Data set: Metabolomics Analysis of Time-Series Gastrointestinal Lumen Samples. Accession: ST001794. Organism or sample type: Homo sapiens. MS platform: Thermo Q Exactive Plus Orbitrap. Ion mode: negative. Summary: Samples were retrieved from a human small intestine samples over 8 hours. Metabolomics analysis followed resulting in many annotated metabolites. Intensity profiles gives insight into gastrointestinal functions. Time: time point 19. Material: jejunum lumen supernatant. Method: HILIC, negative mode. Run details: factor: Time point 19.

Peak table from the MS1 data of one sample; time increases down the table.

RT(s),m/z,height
93,65.013,2.7e5
93,193.060,2.1e5
93,211.046,2.1e5
93,162.837,1.1e5
93,89.003,6.3e4
93,121.942,7.3e4
93,135.009,6.6e4
93,119.945,2.2e5
93,146.964,1.4e5
93,140.984,1.1e5
93,98.023,8.6e4
93,153.014,6.3e4
94,112.984,4.9e5
94,95.023,1.2e5
94,92.926,3.0e5
94,157.049,9.6e4
94,212.078,6.1e4
94,159.937,6.5e4
94,119.945,2.0e5
95,112.984,4.8e5
95,89.023,3.5e5
95,138.986,6.1e4
95,160.934,2.4e5
95,199.027,1.4e5
95,134.893,1.4e5
95,188.998,7.9e4
95,94.923,2.3e5
96,144.922,5.4e5
96,102.955,1.0e5
96,116.927,4.5e5
96,116.919,1.4e5
96,84.007,2.4e5
96,213.878,7.6e4
96,87.018,6.3e4
97,134.893,1.5e5
97,96.958,1.4e5
97,85.003,1.2e5
97,112.984,5.2e5
97,101.932,2.2e5
97,98.937,9.7e4
98,117.054,2.1e5
98,112.984,5.5e5
98,134.893,1.5e5
98,87.007,7.2e4
98,142.977,6.9e4
98,144.922,5.5e5
98,94.923,2.9e5
99,82.952,8.2e4
99,101.932,2.1e5
99,102.955,9.2e4
99,100.959,6.5e4
100,92.926,3.9e5
100,84.950,6.6e4
100,97.064,1.0e5
100,195.062,6.5e4
101,89.023,3.6e5
101,84.950,7.6e4
101,92.926,3.2e5
101,82.952,2.3e5
101,132.866,3.6e5
101,137.023,8.9e4
101,102.955,8.4e4
102,129.018,2.1e5
102,144.922,4.9e5
102,112.984,4.4e5
102,140.984,1.0e5
102,100.959,7.0e4
102,83.023,1.7e5
103,251.011,1.3e5
103,287.970,2.7e5
103,116.024,1.2e5
103,150.054,1.1e5
103,85.003,9.8e4
103,483.013,9.2e4
103,314.989,8.0e4
103,506.089,7.8e4
103,92.024,6.0e4
103,297.999,6.9e4
104,112.984,4.3e5
104,89.023,3.5e5
104,92.926,2.6e5
104,129.029,1.2e5
104,196.024,6.8e4
104,229.057,5.9e4
105,132.866,3.7e5
105,116.927,3.6e5
105,115.002,1.7e5
105,186.112,2.2e5
106,144.922,4.8e5
106,92.926,3.6e5
106,112.984,4.5e5
106,89.023,3.6e5
106,139.005,1.6e5
106,207.011,1.2e5
106,85.028,7.5e4
106,129.018,2.6e5
106,115.002,1.6e5
106,134.893,1.4e5
107,132.866,3.6e5
107,112.984,4.9e5
